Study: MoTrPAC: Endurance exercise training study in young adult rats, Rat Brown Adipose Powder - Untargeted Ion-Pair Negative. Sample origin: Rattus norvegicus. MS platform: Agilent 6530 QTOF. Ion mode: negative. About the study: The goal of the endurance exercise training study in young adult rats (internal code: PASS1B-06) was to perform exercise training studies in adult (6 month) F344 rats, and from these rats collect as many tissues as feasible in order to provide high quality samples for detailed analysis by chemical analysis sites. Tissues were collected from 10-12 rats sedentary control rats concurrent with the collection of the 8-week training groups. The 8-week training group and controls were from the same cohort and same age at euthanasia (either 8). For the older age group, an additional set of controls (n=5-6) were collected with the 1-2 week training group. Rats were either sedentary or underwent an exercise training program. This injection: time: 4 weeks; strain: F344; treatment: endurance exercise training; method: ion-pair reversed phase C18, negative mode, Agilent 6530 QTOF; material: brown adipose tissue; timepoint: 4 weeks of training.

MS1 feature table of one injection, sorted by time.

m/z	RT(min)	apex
842.370	2.41	2.7e3
747.211	2.41	2.7e3
61.989	2.41	2.4e3
594.230	2.43	9.0e3
459.125	2.43	8.8e3
306.051	2.43	8.0e3
388.052	2.43	6.7e3
294.095	2.43	6.2e3
368.077	2.43	5.8e3
100.934	2.43	5.4e3
110.025	2.43	4.6e3
765.279	2.43	4.4e3
747.306	2.43	3.9e3
465.145	2.43	3.2e3
741.287	2.43	2.9e3
670.215	2.43	2.8e3
200.057	2.43	2.8e3
362.000	2.43	2.8e3
613.204	2.43	2.7e3
446.192	2.43	2.7e3
696.203	2.43	2.6e3
543.198	2.43	2.5e3
447.172	2.44	9.8e3
541.129	2.44	7.2e3
676.234	2.44	4.2e3
360.153	2.44	4.2e3
517.041	2.44	3.7e3
531.202	2.44	3.6e3
770.188	2.44	3.0e3
643.174	2.44	2.9e3
303.043	2.44	2.7e3
564.018	2.44	2.5e3
631.217	2.44	2.4e3
682.256	2.44	2.4e3
117.929	2.46	1.2e4
523.156	2.46	8.9e3
623.133	2.46	5.0e3
430.078	2.46	4.2e3
529.176	2.46	4.1e3
617.114	2.46	3.9e3
446.066	2.46	3.5e3
625.201	2.46	2.8e3
670.121	2.46	2.8e3
499.068	2.46	2.6e3
99.926	2.47	1.2e4
325.065	2.47	1.0e4
132.924	2.47	8.6e3
114.934	2.47	7.0e3
487.132	2.47	6.9e3
376.098	2.47	5.9e3
401.052	2.47	5.0e3
118.929	2.47	4.8e3
546.041	2.47	4.3e3
472.125	2.47	3.6e3
528.069	2.47	3.6e3
246.029	2.47	3.4e3
699.116	2.47	3.4e3
512.080	2.47	3.2e3
554.128	2.47	3.1e3
536.058	2.47	2.8e3
705.136	2.47	2.6e3
345.992	2.47	2.3e3
134.047	2.47	2.2e3
382.982	2.47	2.2e3
360.999	2.49	1.2e4
359.003	2.49	1.0e4
452.083	2.49	7.7e3
534.084	2.49	5.5e3
423.033	2.49	4.0e3
407.068	2.49	3.2e3
472.052	2.49	2.9e3
634.061	2.49	2.4e3
576.101	2.49	2.3e3
552.059	2.51	5.7e3
441.007	2.51	4.0e3
505.036	2.51	3.8e3
628.044	2.51	3.7e3
610.069	2.51	2.9e3
143.992	2.51	2.9e3
449.979	2.51	2.5e3
488.046	2.51	2.4e3
494.072	2.52	2.4e3
141.017	2.54	1.0e4
387.027	2.54	2.6e3
374.993	2.56	7.6e3
574.950	2.56	3.9e3
217.854	2.56	3.1e3
632.955	2.56	2.7e3
381.009	2.57	1.1e4
556.970	2.57	7.0e3
392.965	2.57	6.2e3
158.939	2.57	5.9e3
562.988	2.57	3.5e3
296.900	2.57	3.1e3
529.921	2.57	2.6e3
511.951	2.57	2.3e3
299.006	2.59	1.2e4
463.012	2.59	7.8e3
474.968	2.59	7.7e3
456.996	2.59	6.2e3
